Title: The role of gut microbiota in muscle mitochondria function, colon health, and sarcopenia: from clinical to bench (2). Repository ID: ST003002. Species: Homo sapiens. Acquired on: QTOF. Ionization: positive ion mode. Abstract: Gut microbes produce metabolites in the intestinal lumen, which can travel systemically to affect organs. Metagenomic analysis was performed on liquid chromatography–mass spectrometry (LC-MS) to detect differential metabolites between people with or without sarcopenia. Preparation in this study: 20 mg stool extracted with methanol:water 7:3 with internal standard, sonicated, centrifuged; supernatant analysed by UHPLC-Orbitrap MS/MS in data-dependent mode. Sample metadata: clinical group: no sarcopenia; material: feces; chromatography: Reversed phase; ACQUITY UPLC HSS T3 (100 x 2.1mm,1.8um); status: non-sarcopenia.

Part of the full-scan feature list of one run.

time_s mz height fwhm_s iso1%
106 250.094 2.0e3 3 14
107 173.165 6.8e4 4 6
107 86.097 6.9e3 8 7
107 156.139 2.6e3 4 -
108 252.110 1.7e4 3 12
108 136.062 9.6e3 4 6
108 120.081 7.9e4 3 5
108 166.087 6.0e4 3 6
108 103.055 5.9e3 4 10
108 77.039 2.1e3 4 -
108 264.054 1.8e3 4 -
109 275.197 6.7e3 4 13
109 253.155 4.5e3 4 15
109 131.049 2.6e3 3 -
109 170.129 2.8e3 5 -
110 211.108 2.3e3 3 14
110 260.160 2.2e3 6 15
110 285.145 1.9e4 3 11
111 189.124 2.1e3 5 -
112 157.018 3.1e3 117 -
112 258.181 1.8e3 4 -
112 127.050 5.2e3 3 -
112 233.149 4.3e3 5 11
113 203.139 3.9e3 4 12
115 229.155 1.8e3 4 -
117 481.188 2.3e3 5 19
117 100.077 2.7e5 3 3
117 122.058 8.5e3 3 5
118 198.044 6.5e3 3 8
118 242.114 3.5e3 4 15
118 282.192 3.4e3 3 16
118 199.144 1.9e3 3 -
118 180.088 1.8e3 5 -
120 231.170 8.5e3 4 11
120 159.149 3.4e3 4 9
120 142.123 3.0e3 3 -
121 156.114 2.8e3 3 -
121 182.079 6.7e3 3 6
122 313.188 1.4e5 3 9
122 253.155 1.8e4 4 11
122 335.169 4.1e3 3 14
122 217.105 3.2e3 2 -
122 160.097 3.1e3 3 -
122 243.143 2.0e3 4 -
123 203.176 7.4e3 3 8
123 220.118 2.3e3 3 -
123 185.165 1.9e3 3 -
123 316.223 1.9e3 4 18
126 268.155 3.8e5 4 11
126 88.076 1.1e4 4 4
129 237.159 2.6e3 4 17
129 273.192 3.1e3 3 17
131 231.171 3.0e4 3 8
131 203.176 5.3e3 3 9
131 72.081 1.9e3 5 -
131 173.165 3.4e3 3 -
131 312.202 1.9e3 3 -
132 252.147 2.1e3 2 -
133 320.181 1.9e3 4 21
134 254.150 2.0e3 3 -
134 229.155 1.9e3 13 -
136 405.234 6.6e3 3 15
136 162.055 4.6e3 3 10
136 208.060 2.6e3 4 15
136 188.085 2.0e3 3 -
137 187.145 3.5e4 3 7
137 209.126 1.0e4 3 -
137 145.134 7.1e3 3 6
137 128.107 2.6e3 3 -
137 336.192 4.7e3 3 19
138 275.110 2.0e3 3 -
139 105.070 3.8e3 4 10
139 230.096 2.0e3 3 -
141 192.095 5.6e3 3 -
141 210.129 5.4e3 3 11
141 245.160 2.9e3 3 -
141 193.102 2.8e3 3 12
142 287.196 2.0e3 3 18
142 373.208 1.9e3 3 17
143 261.131 9.8e3 2 7
143 188.070 2.2e3 3 -
143 239.149 6.9e3 2 11
143 231.121 5.4e3 3 -
144 231.170 7.9e3 3 10
144 293.161 6.4e3 3 13
144 146.118 3.7e3 4 -
145 213.123 1.9e3 3 -
146 200.047 1.0e4 3 8
146 154.042 6.7e3 3 6
147 279.207 2.8e3 3 20
147 289.212 1.2e4 3 12
149 231.120 5.0e3 3 -
149 227.150 2.2e3 4 -
149 234.124 2.5e3 4 15
150 187.181 2.8e5 3 7
150 86.097 1.3e4 4 5
150 170.154 6.5e3 3 10
151 327.203 1.6e4 3 12
152 100.076 1.2e4 3 5
152 196.095 3.5e3 3 -
